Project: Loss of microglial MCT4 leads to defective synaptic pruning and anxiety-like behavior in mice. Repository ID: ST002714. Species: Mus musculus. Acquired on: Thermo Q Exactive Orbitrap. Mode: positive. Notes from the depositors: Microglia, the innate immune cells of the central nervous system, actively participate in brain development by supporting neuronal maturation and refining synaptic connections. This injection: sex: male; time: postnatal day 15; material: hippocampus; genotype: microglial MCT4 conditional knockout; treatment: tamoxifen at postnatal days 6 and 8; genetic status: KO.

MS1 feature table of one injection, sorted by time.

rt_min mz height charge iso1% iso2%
1.71 235.118 1.0e5 - - -
1.71 164.136 4.4e4 - - -
1.71 253.128 5.0e5 - - -
1.71 229.155 4.2e5 - - -
1.71 270.155 4.1e5 - - -
1.71 176.074 3.8e5 - - -
1.71 122.097 1.7e5 - - -
1.71 136.112 1.4e5 - - -
1.71 155.107 1.1e5 - - -
1.71 125.071 1.1e5 - - -
1.71 89.008 8.0e4 - - -
1.71 86.097 5.0e4 - - -
1.71 195.138 4.8e4 - - -
1.71 151.097 4.4e4 - - -
1.71 199.133 3.6e4 - - -
1.72 144.081 4.6e5 - - -
1.72 111.985 2.9e5 - - -
1.72 154.984 2.8e5 - - -
1.72 118.065 2.7e5 - - -
1.72 183.102 1.8e5 - - -
1.72 146.118 1.5e5 - - -
1.72 111.023 1.5e5 - - -
1.72 130.065 1.4e5 - - -
1.72 183.986 1.2e5 - - -
1.72 103.032 1.0e5 - - -
1.72 143.072 7.7e4 - - -
1.72 127.967 7.7e4 - - -
1.72 113.007 5.8e4 - - -
1.72 104.030 4.3e5 - - -
1.72 297.155 2.8e5 - - -
1.72 115.964 2.0e5 - - -
1.72 231.170 1.3e5 - - -
1.72 222.149 1.0e5 - - -
1.72 229.137 1.0e5 - - -
1.72 94.546 7.3e4 - - -
1.72 150.996 4.9e4 - - -
1.72 106.029 4.8e4 - - -
1.72 113.036 4.6e4 - - -
1.72 170.961 4.2e4 - - -
1.72 165.091 3.9e4 - - -
1.73 327.202 4.3e5 - - -
1.73 349.183 3.4e5 - - -
1.73 100.076 1.0e5 - - -
1.73 112.520 9.1e4 - - -
1.73 650.783 8.8e4 - - -
1.73 148.112 6.4e4 - - -
1.73 172.153 5.6e4 - - -
1.73 199.181 5.3e4 - - -
1.73 121.966 4.2e4 - - -
1.73 135.102 4.2e5 - - -
1.73 157.084 2.7e5 - - -
1.73 363.163 1.9e5 - - -
1.73 650.985 1.8e5 - - -
1.73 651.386 1.3e5 - - -
1.73 542.654 1.2e5 - - -
1.73 542.821 9.1e4 - - -
1.73 120.081 8.6e4 - - -
1.73 89.060 8.5e4 - - -
1.73 180.160 8.0e4 - - -
1.73 190.993 5.2e4 - - -
1.74 779.520 5.2e4 - - -
1.74 402.234 5.6e5 - - -
1.74 169.978 5.4e5 - - -
1.74 212.144 4.7e5 - - -
1.74 328.915 4.7e5 - - -
1.74 68.993 4.4e5 - - -
1.74 446.260 4.2e5 - - -
1.74 200.996 3.9e5 - - -
1.74 140.986 3.6e5 - - -
1.74 88.509 3.5e5 - - -
1.74 113.071 3.5e5 - - -
1.74 110.016 3.4e5 - - -
1.74 181.988 2.4e5 - - -
1.74 225.110 2.0e5 - - -
1.74 90.507 1.9e5 - - -
1.74 91.006 1.8e5 - - -
1.74 651.185 1.4e5 - - -
1.74 546.579 9.9e4 - - -
1.74 143.011 9.5e4 - - -
1.74 99.081 9.3e4 - - -
1.74 167.107 9.0e4 - - -
1.74 110.013 7.2e4 - - -
1.74 141.994 7.1e4 - - -
1.74 714.644 6.8e4 - - -
1.74 158.097 6.6e4 - - -
1.74 201.991 6.3e4 - - -
1.74 103.956 5.9e4 - - -
1.74 119.037 5.7e4 - - -
1.74 97.040 5.1e4 - - -
1.74 89.002 4.0e4 - - -
1.75 94.045 5.4e5 - - -
1.75 90.009 4.6e5 - - -
1.75 171.149 4.5e5 - - -
1.75 520.333 3.3e5 - - -
1.75 158.986 3.2e5 - - -
1.75 490.286 2.1e5 - - -
1.75 111.541 1.9e5 - - -
1.75 90.007 1.8e5 - - -
1.75 124.087 1.5e5 - - -
1.75 355.877 1.4e5 - - -
